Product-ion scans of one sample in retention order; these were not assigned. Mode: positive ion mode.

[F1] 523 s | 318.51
| ProductMz | RelativeIntensity |
| :--- | :--- |
| 115.15 | 1271 |
| 137.20 | 1372 |
| 137.23 | 1926 |
| 191.30 | 3964 |
| 209.32 | 1588 |
| 219.32 | 9999 |
| 237.35 | 4914 |
| 251.38 | 2707 |
| 318.56 | 2175 |
| 318.59 | 2108 |

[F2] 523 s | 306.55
| ProductMz | RelativeIntensity |
| :--- | :--- |
| 159.24 | 221 |
| 187.30 | 251 |
| 229.35 | 288 |
| 247.34 | 269 |
| 247.38 | 322 |
| 274.38 | 221 |
| 274.49 | 1601 |
| 275.40 | 279 |
| 288.52 | 240 |
| 306.55 | 9999 |

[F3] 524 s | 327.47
| ProductMz | RelativeIntensity |
| :--- | :--- |
| 81.15 | 1802 |
| 95.18 | 2391 |
| 123.20 | 2575 |
| 140.25 | 4082 |
| 141.23 | 3039 |
| 158.27 | 9999 |
| 173.54 | 1763 |
| 176.30 | 4653 |
| 207.31 | 1805 |
| 235.33 | 1531 |

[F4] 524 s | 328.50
| ProductMz | RelativeIntensity |
| :--- | :--- |
| 81.15 | 704 |
| 95.18 | 1535 |
| 98.19 | 992 |
| 123.20 | 1516 |
| 140.25 | 3332 |
| 141.23 | 1999 |
| 158.27 | 7514 |
| 176.30 | 3884 |
| 311.53 | 1108 |
| 328.57 | 9999 |

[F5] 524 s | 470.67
| ProductMz | RelativeIntensity |
| :--- | :--- |
| 285.41 | 5995 |
| 317.46 | 7211 |
| 403.57 | 6298 |
| 408.62 | 5615 |
| 421.57 | 9999 |
| 421.60 | 5039 |
| 435.60 | 5248 |
| 435.63 | 6655 |
| 453.62 | 6201 |
| 470.73 | 8715 |

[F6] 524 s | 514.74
| ProductMz | RelativeIntensity |
| :--- | :--- |
| 173.54 | 4982 |
| 387.53 | 5717 |
| 415.55 | 5029 |
| 419.59 | 7148 |
| 447.61 | 8363 |
| 447.64 | 6586 |
| 465.64 | 9999 |
| 479.67 | 7011 |
| 479.70 | 5410 |
| 497.70 | 5781 |

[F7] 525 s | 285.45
| ProductMz | RelativeIntensity |
| :--- | :--- |
| 67.12 | 2600 |
| 123.20 | 3491 |
| 147.26 | 3957 |
| 171.29 | 2658 |
| 189.31 | 9999 |
| 193.28 | 3198 |
| 207.34 | 7533 |
| 217.34 | 4868 |
| 235.37 | 7480 |
| 253.39 | 3596 |

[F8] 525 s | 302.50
| ProductMz | RelativeIntensity |
| :--- | :--- |
| 67.12 | 2900 |
| 123.20 | 1792 |
| 151.23 | 2439 |
| 171.29 | 2246 |
| 189.31 | 4328 |
| 207.34 | 7104 |
| 217.34 | 3698 |
| 235.37 | 6259 |
| 253.39 | 9999 |
| 285.45 | 1943 |

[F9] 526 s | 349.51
| ProductMz | RelativeIntensity |
| :--- | :--- |
| 204.30 | 8110 |
| 229.35 | 7221 |
| 243.38 | 5971 |
| 257.37 | 5922 |
| 258.37 | 5610 |
| 271.40 | 8559 |
| 289.43 | 7572 |
| 317.45 | 6552 |
| 318.45 | 9442 |
| 349.51 | 9999 |

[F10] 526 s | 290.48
| ProductMz | RelativeIntensity |
| :--- | :--- |
| 81.15 | 1865 |
| 159.27 | 4040 |
| 177.30 | 9999 |
| 195.33 | 2221 |
| 205.33 | 2964 |
| 209.36 | 7406 |
| 223.35 | 3938 |
| 241.38 | 2549 |
| 255.41 | 1987 |
| 290.50 | 2160 |

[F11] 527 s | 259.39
| ProductMz | RelativeIntensity |
| :--- | :--- |
| 93.16 | 3374 |
| 153.24 | 2912 |
| 171.25 | 2937 |
| 173.54 | 5766 |
| 183.32 | 3562 |
| 195.29 | 2966 |
| 199.31 | 5195 |
| 211.34 | 9999 |
| 259.35 | 3010 |
| 259.39 | 5952 |

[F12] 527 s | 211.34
| ProductMz | RelativeIntensity |
| :--- | :--- |
| 81.15 | 1629 |
| 91.14 | 1532 |
| 105.17 | 2729 |
| 107.19 | 1824 |
| 133.23 | 8261 |
| 151.26 | 8007 |
| 161.26 | 2066 |
| 179.28 | 9999 |
| 183.32 | 2971 |
| 211.34 | 4880 |

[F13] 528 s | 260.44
| ProductMz | RelativeIntensity |
| :--- | :--- |
| 57.09 | 404 |
| 107.19 | 582 |
| 111.19 | 815 |
| 147.26 | 1171 |
| 151.26 | 536 |
| 165.29 | 1365 |
| 175.29 | 451 |
| 183.32 | 5839 |
| 193.31 | 599 |
| 211.34 | 9999 |

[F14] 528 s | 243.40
| ProductMz | RelativeIntensity |
| :--- | :--- |
| 85.11 | 9999 |
| 91.14 | 1640 |
| 105.17 | 1561 |
| 107.19 | 1831 |
| 133.23 | 2800 |
| 147.26 | 1532 |
| 151.26 | 1860 |
| 165.29 | 1559 |
| 183.32 | 4907 |
| 211.34 | 6264 |

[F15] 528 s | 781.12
| ProductMz | RelativeIntensity |
| :--- | :--- |
| 173.54 | 9999 |
| 201.29 | 951 |
| 297.12 | 877 |
| 328.57 | 1039 |
| 377.08 | 779 |
| 458.76 | 918 |
| 714.97 | 1290 |
| 747.01 | 1468 |
| 781.12 | 1483 |
| 781.24 | 1045 |

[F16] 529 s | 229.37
| ProductMz | RelativeIntensity |
| :--- | :--- |
| 81.15 | 729 |
| 105.17 | 980 |
| 107.19 | 788 |
| 109.21 | 1412 |
| 119.20 | 668 |
| 133.23 | 5136 |
| 151.26 | 7070 |
| 161.26 | 1210 |
| 179.28 | 9999 |
| 211.34 | 2330 |

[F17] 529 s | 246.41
| ProductMz | RelativeIntensity |
| :--- | :--- |
| 109.21 | 345 |
| 133.23 | 1435 |
| 151.26 | 2181 |
| 161.26 | 383 |
| 179.28 | 4804 |
| 183.32 | 337 |
| 211.34 | 1940 |
| 215.34 | 402 |
| 229.37 | 673 |
| 246.47 | 9999 |

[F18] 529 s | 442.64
| ProductMz | RelativeIntensity |
| :--- | :--- |
| 287.41 | 3737 |
| 315.44 | 4343 |
| 333.46 | 5107 |
| 347.49 | 5615 |
| 365.52 | 4816 |
| 375.52 | 6113 |
| 379.55 | 3610 |
| 393.54 | 9999 |
| 407.57 | 7607 |
| 425.60 | 7729 |

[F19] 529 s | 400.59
| ProductMz | RelativeIntensity |
| :--- | :--- |
| 245.36 | 4499 |
| 273.38 | 4938 |
| 291.41 | 6450 |
| 305.44 | 6381 |
| 319.43 | 4514 |
| 323.47 | 5776 |
| 333.46 | 6484 |
| 351.49 | 9999 |
| 365.52 | 6137 |
| 383.55 | 7016 |

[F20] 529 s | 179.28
| ProductMz | RelativeIntensity |
| :--- | :--- |
| 81.15 | 1711 |
| 91.14 | 1937 |
| 105.17 | 3801 |
| 109.17 | 912 |
| 119.20 | 1093 |
| 123.20 | 1012 |
| 133.23 | 8349 |
| 151.26 | 9999 |
| 161.26 | 1590 |
| 179.28 | 4731 |

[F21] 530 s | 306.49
| ProductMz | RelativeIntensity |
| :--- | :--- |
| 133.23 | 4770 |
| 161.26 | 4570 |
| 179.28 | 5605 |
| 203.33 | 4882 |
| 207.31 | 7255 |
| 211.34 | 6645 |
| 225.34 | 5024 |
| 239.36 | 9999 |
| 243.40 | 5029 |
| 306.55 | 7182 |

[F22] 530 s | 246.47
| ProductMz | RelativeIntensity |
| :--- | :--- |
| 109.21 | 352 |
| 133.23 | 1312 |
| 151.26 | 1964 |
| 161.26 | 345 |
| 179.28 | 4211 |
| 183.32 | 345 |
| 211.34 | 1763 |
| 215.34 | 406 |
| 229.37 | 651 |
| 246.47 | 9999 |

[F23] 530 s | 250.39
| ProductMz | RelativeIntensity |
| :--- | :--- |
| 162.25 | 601 |
| 176.28 | 1016 |
| 190.31 | 6049 |
| 191.30 | 923 |
| 191.32 | 2983 |
| 209.32 | 709 |
| 218.33 | 700 |
| 250.36 | 462 |
| 250.39 | 9999 |
| 250.46 | 732 |

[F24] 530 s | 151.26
| ProductMz | RelativeIntensity |
| :--- | :--- |
| 67.12 | 1655 |
| 79.13 | 1163 |
| 81.15 | 3115 |
| 91.14 | 1039 |
| 95.18 | 1594 |
| 105.17 | 1417 |
| 109.17 | 1208 |
| 123.20 | 2250 |
| 151.23 | 1136 |
| 151.26 | 9999 |

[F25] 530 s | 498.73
| ProductMz | RelativeIntensity |
| :--- | :--- |
| 371.52 | 6596 |
| 389.55 | 5346 |
| 403.57 | 6991 |
| 417.57 | 5107 |
| 431.60 | 9252 |
| 449.59 | 6982 |
| 449.63 | 9999 |
| 463.66 | 9818 |
| 464.66 | 4387 |
| 481.68 | 8559 |

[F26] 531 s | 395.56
| ProductMz | RelativeIntensity |
| :--- | :--- |
| 243.34 | 7104 |
| 257.37 | 8481 |
| 285.40 | 7236 |
| 303.42 | 7875 |
| 317.45 | 8354 |
| 347.49 | 7035 |
| 361.52 | 9628 |
| 363.50 | 9950 |
| 379.55 | 9999 |
| 395.56 | 9872 |

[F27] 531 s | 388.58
| ProductMz | RelativeIntensity |
| :--- | :--- |
| 233.35 | 4292 |
| 261.37 | 6464 |
| 279.40 | 5742 |
| 293.43 | 7289 |
| 307.42 | 4670 |
| 311.46 | 4196 |
| 321.45 | 5722 |
| 339.48 | 9999 |
| 353.51 | 5585 |
| 388.59 | 4521 |

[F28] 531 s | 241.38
| ProductMz | RelativeIntensity |
| :--- | :--- |
| 83.13 | 4189 |
| 93.16 | 4267 |
| 111.15 | 9999 |
| 121.22 | 3615 |
| 123.20 | 3872 |
| 135.25 | 3776 |
| 153.28 | 7553 |
| 163.27 | 7787 |
| 181.30 | 8935 |
| 191.30 | 6655 |

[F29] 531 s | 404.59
| ProductMz | RelativeIntensity |
| :--- | :--- |
| 136.20 | 9999 |
| 263.35 | 1023 |
| 277.38 | 1398 |
| 295.41 | 1610 |
| 309.44 | 1146 |
| 323.43 | 1378 |
| 327.47 | 1321 |
| 337.46 | 1064 |
| 355.49 | 2097 |
| 404.67 | 3891 |

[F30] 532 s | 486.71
| ProductMz | RelativeIntensity |
| :--- | :--- |
| 359.51 | 4624 |
| 377.50 | 4143 |
| 377.53 | 4545 |
| 391.53 | 4416 |
| 391.56 | 6474 |
| 419.59 | 8134 |
| 437.58 | 7089 |
| 437.61 | 9999 |
| 451.64 | 8837 |
| 469.67 | 6225 |

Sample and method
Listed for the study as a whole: Synechococcus, environmental samples
Acquired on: Orbitrap ID-X
Sample: method: Orbitrap ID-X, positive mode, MS2; extract: PPL solid-phase extraction
Title: DOM Interlab-LCMS 2021 - lab13
MassIVE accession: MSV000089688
